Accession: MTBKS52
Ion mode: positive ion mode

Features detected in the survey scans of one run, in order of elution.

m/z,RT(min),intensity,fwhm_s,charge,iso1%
635.564,16.73,4.3e1,7,-,-
659.568,16.73,3.8e1,4,-,-
572.482,16.73,3.4e1,11,-,-
518.424,16.73,2.9e1,4,-,-
641.508,16.73,2.8e1,3,-,-
521.455,16.73,2.2e1,5,-,-
624.580,16.74,6.2e1,5,-,-
616.523,16.74,5.0e1,6,-,-
631.541,16.74,4.6e1,8,-,-
629.515,16.74,3.8e1,6,-,-
392.270,16.74,3.5e1,4,-,-
523.459,16.74,2.8e1,5,-,-
627.516,16.74,2.5e1,5,-,-
182.183,16.74,2.5e1,6,-,-
580.532,16.75,8.2e1,21,-,-
664.596,16.75,5.6e1,5,-,-
593.529,16.75,4.8e1,13,-,-
540.504,16.75,4.5e1,8,-,-
628.524,16.75,3.6e1,7,-,-
158.965,16.75,3.2e1,5,-,-
547.466,16.75,2.7e1,4,-,-
578.517,16.76,8.1e1,21,-,-
647.573,16.76,4.2e1,12,-,-
560.480,16.76,3.3e1,7,-,-
571.438,16.76,2.3e1,5,-,-
102.097,16.76,1.6e1,4,-,-
564.498,16.77,6.4e1,4,-,-
690.628,16.77,4.6e1,4,-,-
595.542,16.78,5.4e1,6,-,-
674.608,16.78,5.0e1,14,-,-
574.478,16.78,4.0e1,7,-,-
682.583,16.78,3.8e1,5,-,-
512.479,16.78,3.7e1,12,-,-
563.494,16.78,3.5e1,6,-,-
539.492,16.78,2.8e1,17,-,-
537.130,16.79,5.3e1,6,-,-
541.086,16.79,5.0e1,4,-,-
629.526,16.79,2.8e1,4,-,-
103.961,16.79,1.6e1,5,-,-
582.551,16.79,6.7e1,5,-,-
581.535,16.79,4.9e1,18,-,-
538.120,16.79,4.7e1,3,-,-
605.518,16.79,4.0e1,8,-,-
522.460,16.79,3.7e1,4,-,-
542.081,16.79,3.2e1,3,-,-
601.497,16.79,3.2e1,7,-,-
559.447,16.79,2.4e1,5,-,-
746.684,16.79,2.2e1,9,-,-
530.438,16.79,1.7e1,3,-,-
544.445,16.79,1.6e1,5,-,-
527.509,16.79,1.6e1,4,-,-
567.529,16.80,3.5e1,5,-,-
675.595,16.80,3.2e1,4,-,-
715.652,16.80,1.5e1,6,-,-
524.479,16.81,4.5e1,13,-,-
427.263,16.81,4.2e1,8,-,-
663.605,16.81,3.6e1,4,-,-
525.472,16.81,2.5e1,5,-,-
704.635,16.82,4.0e1,3,-,-
614.511,16.82,3.9e1,3,-,-
512.472,16.82,3.0e1,6,-,-
556.535,16.82,2.1e1,3,-,-
111.021,16.82,1.4e1,3,-,-
588.504,16.83,5.2e1,14,-,-
482.436,16.83,1.7e1,4,-,-
607.550,16.84,5.9e1,12,-,-
621.558,16.84,4.7e1,9,-,-
182.186,16.84,2.5e1,7,-,-
511.463,16.84,2.4e1,5,-,-
406.294,16.84,1.6e1,9,-,-
538.497,16.84,5.7e1,9,-,-
616.521,16.84,5.4e1,4,-,-
649.581,16.84,4.5e1,3,-,-
686.582,16.84,3.9e1,6,-,-
102.129,16.84,2.3e1,5,-,-
606.550,16.85,7.8e1,6,-,-
624.581,16.85,6.5e1,8,-,-
471.297,16.85,2.6e1,4,-,-
701.588,16.85,2.4e1,4,-,-
664.602,16.86,6.3e1,3,-,-
656.546,16.86,4.1e1,7,-,-
520.444,16.86,3.7e1,4,-,-
523.456,16.86,3.0e1,8,-,-
570.549,16.86,2.7e1,6,-,-
469.889,16.86,2.1e1,6,-,-
780.635,16.86,2.0e1,4,-,-
590.512,16.87,6.5e1,6,-,-
577.505,16.87,4.8e1,6,-,-
588.495,16.87,4.8e1,9,-,-
565.498,16.87,4.8e1,11,-,-
563.475,16.87,4.1e1,3,-,-
663.593,16.87,3.8e1,5,-,-
597.553,16.87,3.4e1,5,-,-
508.441,16.87,3.2e1,4,-,-
684.590,16.87,3.0e1,4,-,-
146.978,16.87,2.8e1,10,-,-
392.278,16.87,2.1e1,6,-,-
595.543,16.88,5.7e1,4,-,-
510.471,16.88,3.4e1,3,-,-
182.189,16.88,2.9e1,5,-,-
